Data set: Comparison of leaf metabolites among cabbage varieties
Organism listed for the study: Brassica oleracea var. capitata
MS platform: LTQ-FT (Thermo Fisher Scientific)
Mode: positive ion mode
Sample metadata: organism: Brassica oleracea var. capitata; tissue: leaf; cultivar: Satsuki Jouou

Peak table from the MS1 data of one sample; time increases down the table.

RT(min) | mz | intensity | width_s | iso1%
53.96 | 382.029 | 3.1e4 | 47 | -
53.96 | 824.543 | 1.7e4 | 13 | -
53.96 | 1383.397 | 1.3e4 | 22 | -
53.99 | 377.046 | 1.1e4 | 8 | -
53.99 | 610.306 | 7.9e3 | 22 | -
53.99 | 271.188 | 6.2e3 | 13 | -
53.99 | 381.027 | 5.4e3 | 13 | -
54.02 | 584.473 | 1.5e4 | 24 | -
54.02 | 818.913 | 9.6e3 | 13 | -
54.07 | 359.754 | 1.2e4 | 21 | -
54.07 | 541.281 | 1.1e4 | 19 | -
54.07 | 704.209 | 9.1e3 | 17 | -
54.10 | 235.165 | 2.7e4 | 15 | -
54.10 | 359.743 | 1.0e4 | 13 | -
54.10 | 359.751 | 1.0e4 | 8 | -
54.10 | 1385.395 | 8.6e3 | 32 | -
54.10 | 223.599 | 7.2e3 | 10 | -
54.10 | 1147.325 | 7.1e3 | 17 | -
54.13 | 269.808 | 1.2e4 | 32 | -
54.13 | 539.624 | 1.1e4 | 18 | -
54.13 | 1089.516 | 1.1e4 | 21 | -
54.13 | 223.596 | 1.1e4 | 37 | -
54.16 | 1100.714 | 3.3e4 | 335 | -
54.16 | 236.186 | 1.8e4 | 16 | -
54.16 | 1218.776 | 1.6e4 | 91 | -
54.19 | 1357.794 | 2.8e4 | 31 | -
54.19 | 1014.497 | 1.4e4 | 7 | -
54.19 | 1107.676 | 1.3e4 | 50 | -
54.19 | 778.229 | 8.2e3 | 21 | -
54.19 | 1101.765 | 7.5e3 | 24 | -
54.22 | 540.446 | 1.4e4 | 32 | -
54.25 | 1219.778 | 1.1e4 | 46 | -
54.25 | 767.569 | 1.0e4 | 22 | -
54.25 | 825.548 | 9.6e3 | 16 | -
54.25 | 1101.611 | 7.3e3 | 21 | -
54.25 | 628.172 | 6.8e3 | 27 | -
54.25 | 771.460 | 6.0e3 | 13 | -
54.25 | 236.169 | 5.4e3 | 41 | -
54.28 | 771.502 | 4.6e4 | 29 | 43
54.28 | 308.000 | 3.3e4 | 32 | -
